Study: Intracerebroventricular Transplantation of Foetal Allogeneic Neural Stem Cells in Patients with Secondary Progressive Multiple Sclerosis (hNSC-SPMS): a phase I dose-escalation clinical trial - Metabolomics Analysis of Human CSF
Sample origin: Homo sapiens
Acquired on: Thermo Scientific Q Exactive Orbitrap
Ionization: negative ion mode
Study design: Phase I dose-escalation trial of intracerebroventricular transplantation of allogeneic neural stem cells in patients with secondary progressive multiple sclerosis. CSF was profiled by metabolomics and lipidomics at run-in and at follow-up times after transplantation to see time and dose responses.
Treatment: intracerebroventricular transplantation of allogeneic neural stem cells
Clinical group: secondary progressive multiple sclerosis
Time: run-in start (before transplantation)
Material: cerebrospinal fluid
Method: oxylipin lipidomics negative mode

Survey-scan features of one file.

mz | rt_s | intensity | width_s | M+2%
214.1083 | 376 | 2.0e4 | 2 | -
159.0401 | 376 | 4.4e4 | 11 | -
224.1286 | 376 | 3.1e4 | 45 | -
227.1032 | 376 | 3.0e4 | 54 | -
265.1557 | 376 | 3.0e4 | 49 | -
270.1541 | 376 | 2.9e4 | 10 | -
225.1603 | 376 | 2.7e4 | 12 | -
223.3753 | 376 | 2.6e4 | 2 | -
155.0896 | 376 | 2.6e4 | 15 | -
127.0389 | 376 | 2.4e4 | 6 | -
233.1292 | 376 | 2.4e4 | 3 | -
115.9194 | 376 | 2.3e4 | 8 | -
165.2609 | 376 | 2.3e4 | 2 | -
267.1352 | 376 | 2.2e4 | 12 | -
239.1033 | 376 | 2.1e4 | 6 | -
115.0136 | 377 | 2.6e4 | 12 | -
215.0821 | 377 | 2.2e4 | 7 | -
187.9411 | 377 | 2.2e4 | 3 | -
215.0568 | 378 | 2.1e4 | 3 | -
108.0077 | 379 | 2.0e4 | 7 | -
194.0465 | 379 | 2.4e4 | 9 | -
191.0567 | 380 | 2.2e4 | 10 | -
447.0640 | 380 | 2.2e4 | 9 | -
213.1238 | 380 | 2.0e4 | 3 | -
198.0414 | 380 | 2.7e4 | 11 | -
225.0883 | 380 | 2.4e4 | 3 | -
391.0729 | 380 | 2.3e4 | 7 | -
196.0510 | 380 | 2.1e4 | 2 | -
159.0399 | 381 | 2.4e4 | 8 | -
256.1301 | 381 | 2.3e4 | 20 | -
132.0320 | 381 | 2.3e4 | 10 | -
112.0754 | 381 | 3.1e4 | 13 | -
172.0381 | 382 | 2.2e4 | 3 | -
272.1505 | 382 | 2.5e4 | 21 | -
174.0413 | 382 | 2.5e4 | 3 | -
222.0779 | 382 | 2.2e4 | 5 | -
267.1351 | 382 | 2.1e4 | 5 | -
163.0696 | 383 | 2.5e4 | 25 | -
233.1291 | 383 | 2.5e4 | 7 | -
141.0546 | 383 | 2.2e4 | 5 | -
252.1352 | 383 | 2.1e4 | 12 | -
245.9833 | 383 | 2.0e4 | 4 | -
511.2335 | 384 | 2.6e4 | 49 | -
201.1027 | 384 | 2.3e4 | 5 | -
235.1447 | 384 | 2.4e4 | 4 | -
611.1329 | 384 | 2.2e4 | 3 | -
157.0860 | 384 | 2.0e4 | 2 | -
198.0415 | 385 | 2.6e4 | 8 | -
226.1193 | 385 | 2.6e4 | 8 | -
170.1177 | 385 | 2.6e4 | 32 | -
172.0382 | 385 | 2.4e4 | 3 | -
266.1511 | 385 | 2.3e4 | 10 | -
127.0389 | 385 | 2.4e4 | 5 | -
166.0693 | 385 | 2.2e4 | 4 | -
160.0615 | 386 | 2.3e4 | 7 | -
215.0569 | 386 | 2.3e4 | 5 | -
145.0585 | 386 | 2.2e4 | 20 | -
263.1402 | 387 | 2.3e4 | 6 | -
122.0109 | 387 | 2.3e4 | 19 | -
209.0827 | 387 | 2.3e4 | 7 | -
213.1239 | 387 | 2.3e4 | 3 | -
194.0464 | 387 | 2.3e4 | 4 | -
174.0412 | 387 | 2.2e4 | 10 | -
202.0729 | 387 | 2.2e4 | 9 | -
224.1036 | 387 | 2.2e4 | 5 | -
228.0775 | 388 | 2.6e4 | 14 | -
191.1010 | 388 | 2.2e4 | 5 | -
265.1478 | 388 | 2.1e4 | 2 | -
789.1452 | 388 | 2.1e4 | 7 | -
193.0724 | 388 | 2.1e4 | 7 | -
226.0981 | 389 | 2.8e4 | 2 | -
134.0110 | 389 | 2.5e4 | 45 | -
231.1134 | 389 | 2.5e4 | 26 | -
142.0147 | 389 | 2.3e4 | 5 | -
220.0722 | 389 | 2.3e4 | 9 | -
200.0459 | 389 | 2.4e4 | 32 | -
222.0780 | 389 | 2.1e4 | 5 | -
202.1079 | 389 | 2.0e4 | 3 | -
189.0852 | 390 | 2.2e4 | 5 | -
391.0731 | 390 | 2.0e4 | 2 | -
267.1353 | 390 | 2.0e4 | 3 | -
170.1177 | 390 | 2.4e4 | 3 | -
186.0414 | 391 | 2.4e4 | 9 | -
168.0194 | 391 | 2.4e4 | 9 | -
171.0431 | 391 | 2.1e4 | 11 | -
115.0136 | 392 | 2.5e4 | 7 | -
229.0727 | 392 | 2.5e4 | 28 | -
258.1247 | 392 | 2.2e4 | 3 | -
215.0569 | 392 | 2.2e4 | 5 | -
248.1039 | 392 | 2.4e4 | 22 | -
128.0116 | 392 | 2.3e4 | 2 | -
169.0395 | 392 | 2.1e4 | 3 | -
194.0465 | 393 | 2.5e4 | 5 | -
165.0199 | 393 | 2.2e4 | 2 | -
129.0320 | 394 | 6.6e4 | 40 | -
143.0477 | 394 | 2.9e4 | 38 | -
117.0081 | 394 | 2.2e4 | 3 | -
193.0513 | 394 | 2.0e4 | 2 | -
219.0771 | 394 | 2.7e4 | 24 | -
226.0982 | 394 | 2.1e4 | 4 | -
225.0883 | 394 | 2.0e4 | 6 | -
234.0880 | 394 | 2.6e4 | 35 | -
166.0692 | 394 | 2.0e4 | 9 | -
226.0729 | 395 | 2.6e4 | 49 | -
122.0109 | 395 | 2.1e4 | 3 | -
196.0509 | 396 | 2.3e4 | 4 | -
140.0579 | 396 | 2.1e4 | 3 | -
215.0822 | 396 | 2.1e4 | 5 | -
127.0389 | 396 | 2.4e4 | 12 | -
155.0896 | 397 | 2.7e4 | 12 | -
202.1078 | 397 | 2.6e4 | 4 | -
212.1035 | 397 | 2.3e4 | 4 | -
263.1402 | 397 | 2.0e4 | 2 | -
201.1026 | 397 | 2.2e4 | 4 | -
159.0400 | 398 | 3.8e4 | 10 | -
176.0709 | 398 | 2.5e4 | 26 | -
148.0585 | 398 | 2.5e4 | 19 | -
170.1177 | 398 | 2.4e4 | 12 | -
214.1084 | 398 | 2.4e4 | 5 | -
247.1448 | 398 | 2.3e4 | 6 | -
267.1352 | 398 | 2.0e4 | 7 | -
114.0741 | 399 | 2.6e4 | 6 | -
160.0391 | 399 | 2.2e4 | 4 | -
511.1168 | 399 | 2.2e4 | 2 | -
122.0109 | 399 | 2.3e4 | 2 | -
113.0231 | 399 | 2.0e4 | 2 | -
196.0720 | 400 | 2.5e4 | 14 | -
223.0728 | 400 | 2.1e4 | 6 | -
256.1301 | 401 | 2.5e4 | 7 | -
186.0413 | 401 | 2.7e4 | 10 | -
222.0781 | 401 | 2.3e4 | 6 | -
214.0617 | 401 | 2.4e4 | 18 | -
189.0410 | 401 | 2.2e4 | 15 | -
160.0616 | 401 | 2.1e4 | 6 | -
225.0884 | 401 | 2.1e4 | 4 | -
163.0696 | 402 | 2.3e4 | 7 | -
212.1035 | 402 | 2.0e4 | 3 | -
202.0729 | 402 | 2.2e4 | 8 | -
233.1291 | 403 | 2.3e4 | 18 | -
497.0927 | 403 | 2.3e4 | 2 | -
117.0081 | 403 | 2.3e4 | 3 | -
198.0415 | 403 | 2.1e4 | 4 | -
115.0136 | 403 | 2.4e4 | 9 | -
141.0296 | 403 | 2.2e4 | 7 | -
226.0982 | 404 | 2.3e4 | 9 | -
132.0321 | 405 | 2.2e4 | 6 | -
202.1078 | 405 | 2.4e4 | 6 | -
263.1401 | 405 | 2.3e4 | 2 | -
166.0693 | 405 | 2.1e4 | 3 | -
160.0699 | 405 | 2.5e4 | 23 | -
162.0187 | 405 | 2.1e4 | 3 | -
262.1197 | 405 | 2.0e4 | 4 | -
116.9272 | 407 | 2.1e4 | 5 | -
196.0720 | 407 | 2.3e4 | 11 | -
122.0109 | 407 | 2.1e4 | 11 | -
220.0723 | 407 | 2.0e4 | 11 | -
239.1035 | 408 | 2.4e4 | 6 | -
193.0513 | 408 | 2.2e4 | 4 | -
168.0193 | 408 | 2.1e4 | 6 | -
153.0294 | 408 | 2.1e4 | 4 | -
214.0617 | 409 | 2.4e4 | 11 | -
224.0934 | 409 | 2.3e4 | 2 | -
117.0081 | 409 | 2.5e4 | 5 | -
224.1035 | 409 | 2.4e4 | 20 | -
215.0821 | 409 | 2.1e4 | 9 | -
226.0982 | 410 | 2.4e4 | 7 | -
186.0301 | 410 | 2.3e4 | 6 | -
248.1039 | 410 | 2.1e4 | 6 | -
136.0756 | 410 | 2.2e4 | 2 | -
132.0320 | 411 | 2.4e4 | 6 | -
224.0934 | 411 | 2.3e4 | 5 | -
189.0852 | 411 | 2.2e4 | 3 | -
256.1301 | 411 | 2.0e4 | 4 | -
242.0553 | 412 | 2.1e4 | 3 | -
141.0546 | 412 | 2.0e4 | 6 | -
270.1541 | 412 | 2.0e4 | 2 | -
114.0740 | 412 | 2.0e4 | 5 | -
159.0401 | 413 | 2.8e4 | 6 | -
228.0775 | 413 | 2.6e4 | 15 | -
411.1579 | 413 | 2.1e4 | 4 | -
254.1045 | 414 | 2.3e4 | 31 | -
161.0538 | 415 | 2.2e4 | 2 | -
242.0933 | 415 | 2.2e4 | 3 | -
162.0188 | 415 | 2.0e4 | 7 | -
209.0826 | 415 | 2.0e4 | 9 | -
120.0078 | 415 | 2.3e4 | 2 | -
108.0077 | 415 | 2.1e4 | 5 | -
245.9834 | 416 | 2.2e4 | 5 | -
174.0412 | 416 | 2.3e4 | 8 | -
